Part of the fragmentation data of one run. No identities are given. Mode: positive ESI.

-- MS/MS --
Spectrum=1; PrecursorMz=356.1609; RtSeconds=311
     mass    Height
  354.169       100
  293.056        13
  161.135        11
  337.199        11
  185.091        11
  275.121        11
  203.065        10
  244.129        10
  147.032        10
  176.117         9
  282.897         9
  140.144         9
  299.136         9
  318.710         9
  140.088         9
  199.147         9
  301.198         9
  135.124         9
  259.105         9
  166.043         8
  202.059         8
  294.059         8

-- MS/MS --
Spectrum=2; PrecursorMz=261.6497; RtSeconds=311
     mass    Height
  107.088       100
  241.141        88
  188.153        78
  199.153        78
  231.130        77
  253.139        77
  146.114        75
  180.126        75
  161.983        74
  136.923        71
  208.102        70
  129.960        68
  135.053        68
  142.017        67
  186.130        67

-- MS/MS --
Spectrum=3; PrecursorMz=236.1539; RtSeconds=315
     mass    Height
  138.036       100
  139.032        85
  185.035        48
  125.030        46
  231.054        46
  109.142        39
  141.049        38
  176.946        38
  234.064        38
   94.068        37
  152.069        37
  131.065        36
  185.070        33
  158.054        33
  159.109        33
  202.094        33
  133.099        32
  178.049        32
  194.055        32
  105.964        31
  127.033        31
  117.066        31

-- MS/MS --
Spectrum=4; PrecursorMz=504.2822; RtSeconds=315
     mass    Height
  399.209       100
  400.217        37
  502.218        26
  145.070        18
  259.119        18
  367.182        17
  445.095        16
  260.978        16
  474.220        16
  195.079        15
  334.163        15
  327.213        15
  342.198        15
  401.224        15
  225.029        14
  178.052        14
  223.099        14
  329.189        14
  458.247        14
  144.067        13
  146.093        13
  194.083        13

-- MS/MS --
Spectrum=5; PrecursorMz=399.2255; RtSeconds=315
     mass    Height
  260.202       100
  286.215        60
  217.017        41
  261.203        39
  346.870        36
  365.082        34
  139.019        33
  340.924        33
  185.075        32
  231.089        32
  272.192        32
  359.875        32
  235.088        31
  244.174        31
  191.122        30
  315.907        30
  330.393        30
  113.004        30
  246.184        30
  159.116        29
  182.187        29
  210.120        29

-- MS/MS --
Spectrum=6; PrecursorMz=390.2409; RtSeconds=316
     mass    Height
  260.202       100
  388.221        45
  131.006        41
  236.867        41
  116.067        39
  216.849        39
  220.271        37
  216.155        35
  306.141        35
  109.086        33
  161.956        33
  136.080        33
  201.088        33
  344.893        33
  151.098        32
  174.093        32
  288.151        32
  314.126        31
  372.224        31
  263.013        30
  282.145        30
  293.231        30

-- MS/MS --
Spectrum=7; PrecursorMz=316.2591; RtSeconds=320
     mass    Height
  194.080       100
  181.072        95
  150.095        72
  129.078        68
  144.103        65
  110.084        48
  164.108        42
  162.110        41
  278.901        40
  141.993        39
  119.077        37
  271.223        36
  159.091        36
  228.852        36
  242.152        36
  179.062        34
  270.205        34
  201.101        33
  132.083        32
  167.084        31
  201.079        31
  241.091        31

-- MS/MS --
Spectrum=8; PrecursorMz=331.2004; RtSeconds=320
     mass    Height
  234.183       100
  237.102        88
  260.195        83
  123.072        68
  292.907        53
  198.129        50
  201.166        50
  110.057        46
  141.044        46
  184.070        46
  194.873        45
  221.925        45
  144.076        44
  127.078        43
  231.897        41
  126.062        41
  223.080        41
  231.192        40
  109.046        39
  162.052        39
  124.083        38
  172.102        37

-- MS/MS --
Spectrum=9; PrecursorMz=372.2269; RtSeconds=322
     mass    Height
  274.215       100
  275.220        36
  318.207        19
  176.109        16
  260.197        15
  300.195        15
  115.053        13
  131.126        13
  191.928        13
  206.071        13
  129.076        12
  294.899        12
  273.713        11
  156.946        11
  276.236        11
  365.228        11
  254.719        11
  116.066        10
  136.126        10
  205.135        10
  123.083        10
  139.107        10

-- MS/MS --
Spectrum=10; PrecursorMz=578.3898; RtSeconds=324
     mass    Height
  560.358       100
  561.348        94
  104.109        70
  132.100        69
  422.041        50
  562.350        50
  561.391        44
  562.226        44
  538.410        40
  250.173        39
  391.352        39
  201.161        38
  413.008        38
  496.963        38
  440.529        38
  321.056        37
  354.214        37
  389.158        37
  534.146        37
  119.079        36
  353.222        36
  183.039        35

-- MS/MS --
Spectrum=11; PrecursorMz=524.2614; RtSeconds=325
     mass    Height
  237.132       100
  145.059        75
  144.062        58
  278.175        57
  242.114        45
  363.178        41
  185.090        40
  235.118        38
  110.061        36
  223.155        36
  250.176        36
  144.014        35
  116.035        34
  223.105        34
  364.178        34
  409.662        33
  291.190        32
  316.182        32
  220.032        32
  330.179        32
  377.159        31
  169.096        31

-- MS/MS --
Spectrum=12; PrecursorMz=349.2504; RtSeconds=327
     mass    Height
  294.207       100
  143.082        93
  274.174        91
  234.190        86
  281.113        84
  119.084        82
  161.132        81
  141.067        76
  213.195        71
  272.213        63
  171.113        62
  173.136        62
  182.082        62
  221.049        62
  105.084        61
   91.054        60
  111.074        58
  258.198        58
  109.098        57
  175.148        57
  145.050        54
  163.090        54

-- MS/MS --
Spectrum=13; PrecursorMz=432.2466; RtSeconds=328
     mass    Height
  329.169       100
  115.053        56
  330.175        56
  250.172        51
  129.027        49
  311.160        48
  357.883        39
  142.081        36
  144.059        36
  150.091        35
  349.328        34
  373.169        34
  167.023        34
  259.930        34
  260.204        34
  119.084        33
  175.010        32
  243.061        32
  304.149        32
  314.164        32
  320.219        32
  250.128        31

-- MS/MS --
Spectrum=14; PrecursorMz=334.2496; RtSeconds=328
     mass    Height
  234.183       100
  235.187        88
  158.073        55
  123.069        48
  136.077        46
  208.113        45
  316.256        43
  184.975        42
  111.080        41
  115.052        41
  225.133        40
  210.105        39
  293.125        39
  202.116        37
  234.240        37
  246.096        37
  105.064        36
  268.131        36
  142.827        35
  146.071        35
  240.924        35
  129.067        34

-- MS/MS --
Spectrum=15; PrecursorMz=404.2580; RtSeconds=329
     mass    Height
  260.202       100
  145.049        64
  261.204        33
   99.969        31
  140.036        30
  196.092        28
  337.166        28
  276.212        27
  146.050        26
  300.929        26
  156.077        25
  237.909        25
  150.152        24
  280.126        24
  286.201        24
  401.253        24
   89.891        23
  234.172        23
  262.155        23
  138.861        22
  251.173        22
  150.090        22

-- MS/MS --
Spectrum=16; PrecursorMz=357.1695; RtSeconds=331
     mass    Height
  228.054       100
  156.040        85
  293.053        71
  294.060        66
  105.068        63
  259.054        56
   93.071        55
  140.985        52
  138.020        51
  148.118        51
  157.034        50
  131.003        49
  161.012        49
  194.092        49
  201.169        49
  183.042        47
  219.059        47
  152.024        46
  233.150        46
  225.083        45
  279.038        44
  119.087        44

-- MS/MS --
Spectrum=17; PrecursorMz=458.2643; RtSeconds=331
     mass    Height
  355.182       100
  337.168        54
  414.255        34
  105.070        22
  272.171        21
  130.017        20
  286.959        19
  231.061        19
  272.911        19
  414.859        19
  275.039        18
  287.135        18
  163.107        18
  237.078        17
  294.213        17
  300.197        17
  374.700        17
  165.091        17
  201.082        17
  341.180        17
  224.141        16
  261.122        16

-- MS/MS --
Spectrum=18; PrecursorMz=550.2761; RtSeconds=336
     mass    Height
  242.116       100
  145.060        61
  263.143        53
  144.063        40
  335.144        37
  258.225        31
  391.233        31
  389.186        29
  390.195        29
  189.074        28
  104.109        27
  275.121        27
   95.107        27
  534.341        27
  179.088        26
  185.100        26
  402.909        26
  110.034        25
  274.085        25
  119.086        25
  297.125        25
  164.917        24

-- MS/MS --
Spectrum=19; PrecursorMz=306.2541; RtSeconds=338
     mass    Height
  234.185       100
  123.068        24
  137.083        23
  235.197        19
  161.126        17
  248.183        16
  185.107        16
  131.905        16
  151.046        16
  192.139        16
  194.915        15
  241.088        15
  147.121        14
  162.095        14
  165.030        14
  124.994        14
  150.091        14
  162.950        14
  269.322        14
  115.055        14
  151.009        14
  110.944        13

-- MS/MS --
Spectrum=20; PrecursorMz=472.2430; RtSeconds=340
     mass    Height
  444.232       100
  233.072        77
  156.056        73
  428.232        73
  127.032        70
  139.031        63
  275.120        62
  429.247        51
  369.199        49
  220.064        47
  431.219        46
  178.051        44
  370.194        43
  229.158        38
  247.128        38
  426.217        37
  200.086        36
  184.068        34
  430.211        32
  188.095        31
  429.239        31
  413.189        30

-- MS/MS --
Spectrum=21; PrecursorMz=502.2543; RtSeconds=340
     mass    Height
  458.246       100
  459.247        41
  250.076        24
  399.209        22
  443.196        22
  456.233        20
  400.213        17
  281.109        14
  460.237        13
  426.296        13
  220.036        12
  444.208        11
  353.222        11
  287.124        11
  371.198        10
  400.253        10
  403.241        10
  428.215        10
  328.181        10
  345.171        10
  426.219         9
  215.062         9

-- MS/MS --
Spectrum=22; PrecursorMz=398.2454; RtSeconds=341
     mass    Height
  300.233       100
  301.235        27
  323.218        15
  322.212        10
  188.076         9
  235.103         8
  229.108         8
  290.887         8
  168.081         8
  181.081         8
  162.089         8
  213.000         7
  199.018         7
  225.074         7
  200.115         7
  252.100         6
  157.031         6
  165.137         6
  289.203         6
  352.142         6
  196.050         6
  243.086         6

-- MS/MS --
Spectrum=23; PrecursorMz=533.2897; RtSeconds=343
     mass    Height
  439.264       100
  279.166        91
  195.110        89
  187.101        79
  331.160        79
  175.071        76
  185.046        74
  273.210        73
  302.094        73
  330.856        73
  435.186        73
  488.228        73
  202.077        71
  104.105        70
  184.072        68
  478.230        68
  293.102        67
   66.907        65
  267.145        62
  325.020        62
  363.319        62
  419.208        62

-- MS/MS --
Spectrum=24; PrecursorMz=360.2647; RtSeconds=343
     mass    Height
  260.200       100
  136.072        28
  261.203        25
  137.083        18
  246.190        13
  189.011        12
  144.095        11
  185.110        11
  119.090        11
  286.171        11
  127.036        10
  140.145        10
  192.152        10
  120.081        10
  195.101        10
  200.098        10
  111.009        10
  131.008        10
  164.106        10
  220.097        10
  347.890        10
  123.070        10

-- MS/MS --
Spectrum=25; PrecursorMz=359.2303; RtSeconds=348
     mass    Height
  130.998       100
  147.032        78
  299.151        68
  177.033        62
  141.986        61
  101.063        58
  105.070        58
  155.027        55
  162.079        55
  183.014        55
  293.041        55
  311.067        54
  264.011        53
  133.096        52
  187.086        52
  199.102        52
  204.030        52
  201.135        51
  245.103        51
  260.196        49
  110.011        48
  170.994        48

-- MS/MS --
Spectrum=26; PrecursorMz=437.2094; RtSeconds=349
     mass    Height
  257.207       100
  311.295        99
  356.656        84
   93.074        80
  255.103        75
  242.065        70
  235.103        68
  302.180        68
  103.060        67
  201.056        65
  206.105        65
  323.113        65
  314.997        64
  151.112        62
  195.026        62
  240.137        62
  244.257        62
  249.212        62
  253.130        62
   95.085        61
  192.991        61
  188.931        59

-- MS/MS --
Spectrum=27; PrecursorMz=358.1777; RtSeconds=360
     mass    Height
  275.099       100
  158.995        80
  276.120        70
  237.060        68
  257.116        67
  217.034        66
  293.055        59
  131.000        57
  219.100        57
  143.003        50
  228.053        50
   98.977        49
  177.141        48
  249.127        48
  315.209        48
  335.221        48
  237.164        47
  356.228        46
  192.143        45
  245.163        44
  273.144        44
  216.108        43

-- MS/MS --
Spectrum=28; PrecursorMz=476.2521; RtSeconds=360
     mass    Height
  358.163       100
  359.169        56
  358.665        44
  359.680        31
  357.158        27
  239.167        23
  349.725        20
  282.115        20
  275.095        19
  277.139        18
  209.079        17
  359.311        17
  461.253        17
   95.083        17
  281.111        16
  170.071        16
  175.113        16
  251.145        16
   91.053        15
  167.082        15
  251.082        15
  338.168        15

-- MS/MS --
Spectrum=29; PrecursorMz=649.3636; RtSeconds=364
     mass    Height
  437.191       100
  358.169        97
  559.335        97
  333.652        88
  121.096        86
  619.521        86
  441.046        83
  270.067        81
  143.103        80
  251.107        80
  163.115        78
  394.191        78
  403.165        78
  280.222        76
  134.108        75
  307.123        75
  335.177        75
  192.817        73
  293.074        73
  133.098        71
  172.008        71
  463.217        71

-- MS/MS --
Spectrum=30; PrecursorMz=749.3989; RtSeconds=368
     mass    Height
  219.180       100
  264.067        96
  291.118        96
  426.251        96
  261.212        94
  667.912        92
  221.114        89
  275.122        87
  327.969        87
  715.285        87
  322.060        85
  487.307        85
  295.198        83
  358.664        83
  408.145        83
  613.390        83
  221.090        81
  323.168        81
  213.146        77
  371.195        77
  490.295        77
  579.738        77

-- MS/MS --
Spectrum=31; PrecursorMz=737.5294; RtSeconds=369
     mass    Height
  394.165       100
  213.167        98
  478.111        95
  377.240        91
  655.899        88
  401.761        83
  718.430        83
  494.216        78
  307.135        76
  487.228        76
  451.073        74
  477.297        74
  481.219        74
  487.303        74
  311.166        72
  149.127        71
  473.262        71
  521.758        71
  250.988        69
  317.156        69
  379.248        69
  415.200        69

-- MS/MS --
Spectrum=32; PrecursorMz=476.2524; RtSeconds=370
     mass    Height
  358.161       100
  358.663        27
  277.134        25
  359.165        19
  417.240        12
  360.164        11
  104.106         8
  360.659         8
  474.283         8
  227.016         7
  349.680         7
  320.175         6
  445.009         6
  211.070         6
  360.066         6
  369.658         6
  113.088         6
  193.248         6
  124.072         6
  316.656         6
  251.116         6
  279.135         6

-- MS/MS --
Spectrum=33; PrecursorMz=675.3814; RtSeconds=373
     mass    Height
  353.272       100
  261.222        53
  233.227        43
  298.716        38
  383.171        36
  230.082        34
  263.233        34
  346.161        34
  331.152        33
   89.061        31
  109.105        31
  113.107        30
  171.124        30
  513.308        30
  357.212        30
  422.200        30
  538.289        30
  409.201        29
  229.192        28
  347.169        28
  657.173        28
  147.114        28

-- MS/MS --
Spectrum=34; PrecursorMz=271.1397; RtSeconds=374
     mass    Height
  158.187       100
  116.937        39
  116.047        38
  205.931        38
  129.070        36
  130.999        36
   90.867        35
  184.112        33
  128.069        32
  155.082        32
  158.975        32
  161.895        31
  190.085        31
  140.050        31
  159.191        30
  173.151        30
  181.025        30
  161.095        29
  180.001        29
  105.066        28
  142.119        28
  139.002        28

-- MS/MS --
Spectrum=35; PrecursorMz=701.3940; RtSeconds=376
     mass    Height
  359.169       100
  174.137        76
  426.723        74
  398.205        71
  437.185        71
  498.499        71
  169.128        67
  347.184        64
  431.223        63
  313.161        62
  414.680        62
  616.261        62
  416.705        60
  309.179        59
  359.682        59
  405.226        58
  487.293        58
  335.163        56
  552.256        56
  444.263        55
  480.760        55
  548.870        55

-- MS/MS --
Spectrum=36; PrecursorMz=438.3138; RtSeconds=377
     mass    Height
   98.983       100
  173.018        81
  255.116        46
  123.078        43
  341.169        35
  236.043        33
  238.038        31
  212.118        29
  228.921        29
  242.112        29
  129.069        28
  135.076        28
  202.074        28
  243.132        28
  266.195        27
   99.052        26
  125.098        26
  353.165        26
  318.177        26
  398.268        25
  420.223        25
  124.016        25

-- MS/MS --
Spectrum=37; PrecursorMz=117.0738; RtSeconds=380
     mass    Height
  115.052       100
  115.324        19
  115.215        11
  115.508        10

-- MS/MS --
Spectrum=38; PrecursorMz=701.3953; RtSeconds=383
     mass    Height
  437.188       100
  307.126        91
  438.199        72
  384.184        62
  699.361        58
  280.203        49
  173.135        48
  452.135        48
  641.346        48
  383.170        47
  438.231        47
  135.118        46
  401.203        45
  371.230        44
  444.041        44
  697.402        44
  308.133        43
  352.217        43
  422.315        43
  243.207        42
  450.177        42
  137.096        41

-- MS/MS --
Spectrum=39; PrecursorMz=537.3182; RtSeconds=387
     mass    Height
  289.151       100
  104.105        87
  271.126        52
  393.220        25
  290.152        23
  233.091        22
  121.099        20
  307.156        20
  319.115        18
  117.070        17
  132.101        17
  281.117        17
  273.140        17
  274.933        15
  178.032        15
  398.669        15
  363.124        14
  376.057        14
  265.137        14
  291.162        14
  140.057        13
  176.994        13

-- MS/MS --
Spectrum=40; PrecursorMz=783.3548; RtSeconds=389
     mass    Height
  502.320       100
  425.258        88
  381.042        73
  410.222        59
  203.039        54
  503.338        54
  201.158        51
  426.258        51
  512.248        51
  409.702        50
  421.705        49
  479.778        48
  418.694        47
  267.134        46
  652.339        46
  399.700        45
  408.912        43
  217.110        42
  281.107        42
  418.267        42
  208.119        41
  206.989        41

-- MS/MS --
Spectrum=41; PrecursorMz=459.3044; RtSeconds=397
     mass    Height
  419.251       100
  401.242        25
  402.244         6
  420.253         6
  145.993         5
  286.199         4
  417.237         4
  146.090         3
  410.988         3
  399.392         3
  293.138         3
  343.225         3
  339.286         3
  320.211         3
  415.199         3
  289.206         3
  277.149         3
  185.129         3
  349.145         3
  352.238         3
  175.041         3
  195.101         3

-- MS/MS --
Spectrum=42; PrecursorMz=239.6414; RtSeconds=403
     mass    Height
  136.931       100
  154.942        52
  192.956        34
   97.970        28
  193.088        26
  136.086        22
  144.026        21
  145.016        21
  156.886        20
  118.919        20
  174.953        19
  169.079        19
  203.045        19
   91.053        18
  136.907        18
  149.098        18
  237.142        18
   98.959        18
  145.093        18
  106.916        17
  133.945        17
  138.959        17

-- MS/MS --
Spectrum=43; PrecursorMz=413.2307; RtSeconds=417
     mass    Height
  319.120       100
  301.107        75
  411.228        50
  411.194        44
  363.115        38
  106.072        33
  131.080        31
  359.186        31
  320.124        30
  113.056        27
  102.993        26
  410.233        26
  319.165        25
  117.074        24
  318.660        24
  116.052        23
  149.134        23
  209.127        23
  291.179        23
   71.081        23
  191.038        23
  161.129        22

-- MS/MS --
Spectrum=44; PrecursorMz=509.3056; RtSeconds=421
     mass    Height
  259.129       100
  273.145        85
  507.327        32
  274.149        23
  260.134        16
  271.127        12
  270.312         8
  259.284         7
  275.148         6
  184.079         5
  258.280         4
  272.136         4
  263.123         4
  104.105         4
  394.180         4
  261.137         4
  147.003         3
  200.924         3
  399.103         3
  273.076         3
  377.232         3
  249.149         3

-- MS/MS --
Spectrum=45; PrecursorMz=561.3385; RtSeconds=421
     mass    Height
  273.145       100
  311.160        59
  274.148        30
  270.313        14
  312.163        14
  271.321        10
  272.130        10
  309.201        10
  271.129         8
  297.178         7
  365.125         5
  171.110         5
  327.125         5
  367.164         5
  329.204         4
  559.318         4
  559.362         4
  313.166         4
  366.192         4
  351.123         4
   79.995         4
  327.209         4

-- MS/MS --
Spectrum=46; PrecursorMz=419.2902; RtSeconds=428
     mass    Height
  146.979       100
  218.109        81
  219.098        77
  337.160        77
  151.007        75
  293.137        75
  307.149        75
  167.110        74
  297.055        74
  138.058        72
  250.147        72
  158.998        71
  209.133        71
  140.146        70
  171.060        70
  112.054        68
  253.121        68
  275.129        68
  327.124        68
  333.168        68
  104.059        67
  361.251        67

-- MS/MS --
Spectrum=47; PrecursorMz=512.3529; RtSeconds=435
     mass    Height
  451.261       100
  173.017        85
   98.985        55
  155.010        54
  106.050        52
  263.125        38
  273.151        37
  327.322        34
  156.013        33
  167.973        32
  314.147        31
  510.564        31
   97.099        30
  265.106        30
  338.378        29
   99.001        28
  281.173        27
  275.142        26
  376.271        26
  452.253        24
  303.157        23
  122.107        22

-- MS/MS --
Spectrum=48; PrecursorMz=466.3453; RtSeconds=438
     mass    Height
  294.314       100
  312.325        27
  295.317        22
  155.012        18
  463.306        18
  392.292        13
  464.302        11
   98.982         9
  269.146         8
  309.175         7
  103.054         7
  167.071         7
  109.065         6
  317.197         6
  303.139         6
  117.068         6
  198.928         6
  217.072         6
  321.135         6
  175.039         6
  317.172         6
  337.247         6

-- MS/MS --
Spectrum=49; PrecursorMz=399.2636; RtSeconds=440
     mass    Height
  154.942       100
  136.929        92
  247.206        86
  185.145        82
  105.107        75
  361.133        73
   98.985        70
  123.118        69
  147.117        68
  149.105        68
  189.164        68
  316.179        68
  327.137        68
  174.939        66
  234.100        66
  149.079        65
  171.896        65
  247.152        65
  315.066        65
  135.014        63
  184.071        63
  265.110        63

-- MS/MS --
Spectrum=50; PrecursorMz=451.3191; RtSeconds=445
     mass    Height
  433.286       100
  147.042        74
  332.195        67
  251.162        34
  401.266        29
  321.248        28
  379.651        28
  449.252        27
  333.205        27
  357.202        27
  237.118        25
  448.288        25
  415.277        24
  416.287        24
  237.142        23
  283.758        23
  370.213        23
  431.261        22
  318.170        22
  275.167        21
  258.041        21
  278.127        20

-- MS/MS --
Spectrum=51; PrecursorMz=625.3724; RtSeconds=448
     mass    Height
  349.177       100
  350.177        43
  299.162        22
  300.163        12
  348.231         6
  605.247         5
  349.271         5
  357.239         5
  623.427         5
  185.105         5
  367.188         5
  623.292         5
  348.277         5
  385.183         4
  179.067         4
  545.217         4
  623.245         4
  319.194         4
  577.257         4
  480.825         4
  319.233         4
  577.223         4

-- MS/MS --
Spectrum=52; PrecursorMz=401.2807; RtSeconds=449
     mass    Height
  105.068       100
  399.304        90
  159.115        65
  135.080        53
  193.138        50
  197.136        47
  169.105        44
  216.184        44
  298.303        44
  119.092        43
  132.088        43
  233.226        43
  311.239        43
  109.030        42
  208.128        42
  311.297        42
  121.101        41
  141.063        41
  184.999        41
  241.051        41
  223.149        40
  386.328        39

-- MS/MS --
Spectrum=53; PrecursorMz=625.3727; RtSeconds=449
     mass    Height
  349.176       100
  350.178        47
  299.161        44
  300.164        19
  347.173        12
  351.183        11
  310.909        10
  185.148        10
  623.413         9
  623.238         9
  194.185         8
  545.212         8
  137.089         8
  283.748         8
  301.166         8
  418.295         8
  209.854         8
  357.236         8
  209.137         8
  408.715         7
  125.087         7
  496.098         7

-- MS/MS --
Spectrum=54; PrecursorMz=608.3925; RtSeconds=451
     mass    Height
  299.160       100
  332.198        30
  300.164        19
  329.206        15
  331.219        10
  333.234        10
  279.117         8
  330.216         8
  357.238         8
  359.247         8
  350.068         7
  184.065         7
  310.217         7
  106.064         7
  271.135         7
  377.684         7
  491.326         7
  216.044         6
  336.082         6
  149.146         6
  205.081         6
  561.348         6

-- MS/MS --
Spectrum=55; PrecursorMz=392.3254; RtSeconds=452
     mass    Height
  262.178       100
  149.015        74
  150.030        55
  115.057        53
  238.290        49
  192.030        48
  202.028        47
  109.100        46
  152.144        45
  114.094        44
  184.123        44
  314.065        42
  162.097        41
  278.167        41
  236.157        40
  109.026        39
  136.065        39
  227.151        39
  277.189        38
  105.066        38
  191.997        38
  307.141        38

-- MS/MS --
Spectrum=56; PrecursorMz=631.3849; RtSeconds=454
     mass    Height
  357.238       100
  149.096        25
  325.174        22
  299.163        20
  358.242        17
  355.220        15
  353.211        14
  359.253        13
  171.116        13
  267.135        12
  320.212        12
  535.313        11
  184.072        11
  197.125        11
  251.108        10
  212.165         9
  211.151         9
  163.111         9
  515.258         9
  229.120         8
  265.164         8
  487.279         8

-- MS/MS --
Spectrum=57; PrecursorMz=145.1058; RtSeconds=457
     mass    Height
  115.052       100
  129.066        41
  128.061        40
  103.056        36
  130.071        36
  118.074        24
  127.056        24
  115.955        23
  131.964        22
  102.044        19
  116.054        18
  117.070        18
  101.039        17
  123.966        16
  103.955        16
  105.070        14
   76.891        10

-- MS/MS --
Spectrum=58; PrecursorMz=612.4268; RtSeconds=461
     mass    Height
  325.176       100
  310.212        97
  311.144        40
  326.177        31
  302.210        25
  357.240        23
  309.152        21
  311.257        20
  165.089        19
  331.135        18
  127.038        18
  312.257        18
  612.427        18
  292.125        17
  316.151        17
  307.130        17
  311.221        17
  313.114        17
  322.156        17
  261.087        16
  592.372        16
  199.156        16

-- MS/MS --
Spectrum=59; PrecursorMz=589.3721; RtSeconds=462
     mass    Height
  325.178       100
  286.315        52
  289.149        21
  287.314        17
  165.053        17
  326.185        16
  278.075        12
  287.162        12
  287.214        12
  291.162        12
  310.188        11
  306.682        10
  179.062        10
  425.299        10
  214.890        10
  301.202        10
  317.238        10
  123.116         9
  233.087         9
  253.108         9
  291.105         9
  283.092         9

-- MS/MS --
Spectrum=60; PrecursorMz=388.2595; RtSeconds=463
     mass    Height
  276.118       100
  149.094        66
  148.111        54
  176.105        48
  216.096        39
  195.142        36
  134.095        34
  125.056        33
  275.171        32
  113.061        31
  177.129        31
  247.171        30
   98.961        28
  334.158        28
  183.061        27
   95.087        27
  127.027        27
  271.096        27
  325.322        27
  147.076        26
  261.106        26
  269.126        26

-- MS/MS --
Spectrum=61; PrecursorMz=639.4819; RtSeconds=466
     mass    Height
  325.176       100
  337.271        77
  326.179        33
  335.138        26
  327.181        21
  341.153        21
  338.270        20
  336.130        17
  337.141        17
  500.489        17
  155.934        16
  335.262        14
  361.228        14
  374.303        13
  157.106        13
  323.192        13
  637.873        13
  322.660        12
  479.182        12
  556.165        12
  342.155        12
  418.288        12

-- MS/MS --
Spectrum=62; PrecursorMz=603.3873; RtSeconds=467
     mass    Height
  325.176       100
  326.179        32
  301.176        24
  302.179         8
  426.320         6
  299.159         5
  327.179         4
  324.196         4
  601.312         4
  423.272         3
  219.123         3
  323.187         3
  392.337         3
  176.115         3
  328.187         3
  323.156         3
  323.231         3
  451.787         3
  283.105         3
  325.025         3
  545.201         3
  601.727         3

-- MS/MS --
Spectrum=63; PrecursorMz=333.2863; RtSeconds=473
     mass    Height
  224.125       100
  240.270        21
  222.186        20
  152.982        19
  165.025        19
  149.027        19
  112.989        18
  281.123        17
  131.001        17
  243.166        17
  277.202        17
  147.117        16
  105.076        16
  155.082        16
  262.118        16
  118.076        15
  140.142        15
  164.823        15
  206.117        15
  143.086        14
  235.130        14
  247.130        14

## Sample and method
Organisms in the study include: Acropora, Porites
Instrument: maXis
Method: maXis qTOF positive mode
Material: coral or algae tissue disc
Extract: 70% methanol
Setting: Vostok island
Transect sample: A
Study: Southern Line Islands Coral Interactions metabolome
